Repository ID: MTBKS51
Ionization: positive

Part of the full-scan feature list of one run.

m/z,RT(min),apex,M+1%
711.616,17.06,5.8e1,-
921.731,17.06,5.8e1,-
211.173,17.06,5.8e1,-
709.599,17.06,4.8e1,-
477.417,17.07,1.2e2,-
466.421,17.07,1.1e2,-
502.421,17.07,1.0e2,-
671.573,17.07,9.3e1,-
649.646,17.07,7.5e1,-
377.319,17.07,6.0e1,-
759.609,17.07,4.8e1,-
479.429,17.08,1.2e2,-
463.400,17.08,1.2e2,-
545.470,17.08,1.2e2,-
465.414,17.08,1.1e2,-
451.397,17.08,1.1e2,-
553.543,17.08,1.1e2,-
698.608,17.08,1.0e2,-
611.516,17.08,9.7e1,-
450.401,17.08,9.5e1,-
697.603,17.08,9.3e1,-
625.524,17.08,8.7e1,-
394.339,17.08,8.3e1,-
685.558,17.08,7.4e1,-
514.425,17.08,7.1e1,-
182.194,17.08,3.5e1,-
461.382,17.09,1.2e2,-
543.458,17.09,1.1e2,-
597.510,17.09,1.0e2,-
381.325,17.09,8.2e1,-
471.370,17.09,8.0e1,-
726.628,17.09,7.3e1,-
531.388,17.09,6.0e1,-
625.657,17.09,4.7e1,-
112.089,17.09,3.5e1,-
480.440,17.10,1.2e2,-
616.577,17.10,1.2e2,-
746.576,17.10,1.0e2,-
713.620,17.10,7.4e1,-
738.646,17.10,6.4e1,-
456.448,17.10,4.2e1,-
654.603,17.11,9.6e1,-
712.622,17.11,8.7e1,-
703.558,17.11,8.3e1,-
435.371,17.11,7.9e1,-
695.576,17.11,6.8e1,-
505.326,17.11,4.3e1,-
373.232,17.11,3.2e1,-
415.308,17.12,1.1e2,-
569.472,17.12,9.4e1,-
411.357,17.12,8.2e1,-
382.336,17.12,5.1e1,-
322.298,17.12,4.9e1,-
730.588,17.12,4.5e1,-
569.484,17.12,1.1e2,-
439.392,17.12,1.1e2,-
477.409,17.12,1.1e2,-
443.339,17.12,1.1e2,-
495.459,17.12,1.1e2,-
627.535,17.12,1.1e2,-
481.443,17.12,1.0e2,-
544.465,17.12,9.2e1,-
511.498,17.12,8.4e1,-
462.399,17.12,8.0e1,-
728.602,17.12,7.3e1,-
669.565,17.12,6.8e1,-
413.278,17.12,6.1e1,-
409.361,17.12,4.9e1,-
833.252,17.12,4.7e1,-
103.958,17.12,3.2e1,-
599.512,17.13,1.1e2,-
464.412,17.13,1.0e2,-
558.498,17.13,1.0e2,-
676.668,17.13,9.8e1,-
659.523,17.13,8.6e1,-
408.365,17.13,8.2e1,-
489.340,17.13,7.7e1,-
623.633,17.13,7.1e1,-
371.276,17.13,6.4e1,-
412.382,17.13,5.7e1,-
518.460,17.14,1.2e2,-
449.384,17.14,1.1e2,-
465.419,17.14,1.1e2,-
499.409,17.14,1.1e2,-
639.544,17.14,7.7e1,-
621.431,17.14,6.7e1,-
354.293,17.14,6.0e1,-
706.718,17.14,5.0e1,-
666.691,17.14,4.8e1,-
693.501,17.14,4.4e1,-
215.130,17.14,4.0e1,-
540.550,17.15,1.1e2,-
629.537,17.15,1.1e2,-
644.505,17.15,7.5e1,-
747.572,17.15,6.6e1,-
385.308,17.15,6.6e1,-
448.386,17.15,6.5e1,-
367.310,17.15,6.0e1,-
570.602,17.15,5.3e1,-
635.445,17.15,4.9e1,-
355.296,17.15,4.7e1,-
760.577,17.15,4.6e1,-
834.253,17.15,4.3e1,-
103.959,17.15,3.4e1,-
451.401,17.16,1.2e2,-
613.521,17.16,1.1e2,-
616.475,17.16,1.0e2,-
393.319,17.16,1.0e2,-
429.323,17.16,9.4e1,-
394.343,17.16,8.6e1,-
746.584,17.16,8.1e1,-
453.416,17.16,8.1e1,-
490.437,17.16,8.0e1,-
397.341,17.16,7.8e1,-
619.596,17.16,7.8e1,-
395.338,17.16,7.4e1,-
497.484,17.16,7.3e1,-
678.700,17.16,6.6e1,-
745.599,17.16,5.8e1,-
363.307,17.16,3.4e1,-
832.660,17.16,3.4e1,-
646.623,17.17,1.2e2,-
662.653,17.17,1.1e2,-
674.650,17.17,9.7e1,-
555.460,17.17,9.1e1,-
595.592,17.17,8.9e1,-
637.638,17.17,7.7e1,-
313.239,17.17,7.6e1,-
417.317,17.17,6.9e1,-
539.429,17.17,6.4e1,-
742.614,17.17,5.1e1,-
229.141,17.17,3.5e1,-
273.167,17.17,1.1e2,-
102.091,17.17,7.1e1,-
497.386,17.17,5.5e1,-
732.570,17.17,5.0e1,-
541.546,17.17,4.6e1,-
734.573,17.17,4.5e1,-
509.482,17.18,1.0e2,-
530.454,17.18,9.6e1,-
380.335,17.18,8.7e1,-
533.379,17.18,8.3e1,-
385.301,17.18,7.3e1,-
457.350,17.18,6.0e1,-
772.620,17.18,5.2e1,-
652.682,17.18,5.2e1,-
497.396,17.18,5.1e1,-
705.708,17.18,3.1e1,-
379.309,17.19,1.1e2,-
463.398,17.19,1.1e2,-
531.457,17.19,1.1e2,-
467.426,17.19,1.1e2,-
687.594,17.19,9.5e1,-
395.344,17.19,7.9e1,-
667.551,17.19,6.0e1,-
368.310,17.19,5.2e1,-
789.621,17.19,5.0e1,-
358.268,17.19,4.6e1,-
492.447,17.20,1.1e2,-
505.450,17.20,1.1e2,-
493.439,17.20,1.1e2,-
624.641,17.20,9.6e1,-
437.385,17.20,9.5e1,-
403.305,17.20,8.0e1,-
383.329,17.20,7.2e1,-
623.534,17.20,6.0e1,-
789.634,17.20,4.4e1,-
259.154,17.20,4.0e1,-
775.614,17.20,3.7e1,-
527.447,17.21,1.2e2,-
565.550,17.21,1.1e2,-
415.305,17.21,1.1e2,-
638.649,17.21,1.0e2,-
408.360,17.21,9.1e1,-
611.190,17.21,6.2e1,-
569.588,17.21,5.6e1,-
355.286,17.21,5.6e1,-
369.320,17.21,4.8e1,-
541.557,17.21,4.1e1,-
182.192,17.21,3.8e1,-
331.209,17.21,3.1e1,-
565.540,17.22,1.2e2,-
503.416,17.22,1.2e2,-
545.475,17.22,1.1e2,-
411.363,17.22,8.3e1,-
446.321,17.22,6.4e1,-
675.540,17.22,6.3e1,-
581.475,17.22,5.9e1,-
426.396,17.22,5.8e1,-
770.644,17.22,5.2e1,-
503.428,17.23,1.2e2,-
439.397,17.23,9.1e1,-
540.442,17.23,9.0e1,-
627.547,17.23,8.9e1,-
727.646,17.23,5.3e1,-
788.624,17.23,5.2e1,-
832.262,17.23,4.3e1,-
630.593,17.23,1.1e2,-
513.419,17.23,1.0e2,-
393.323,17.23,9.6e1,-
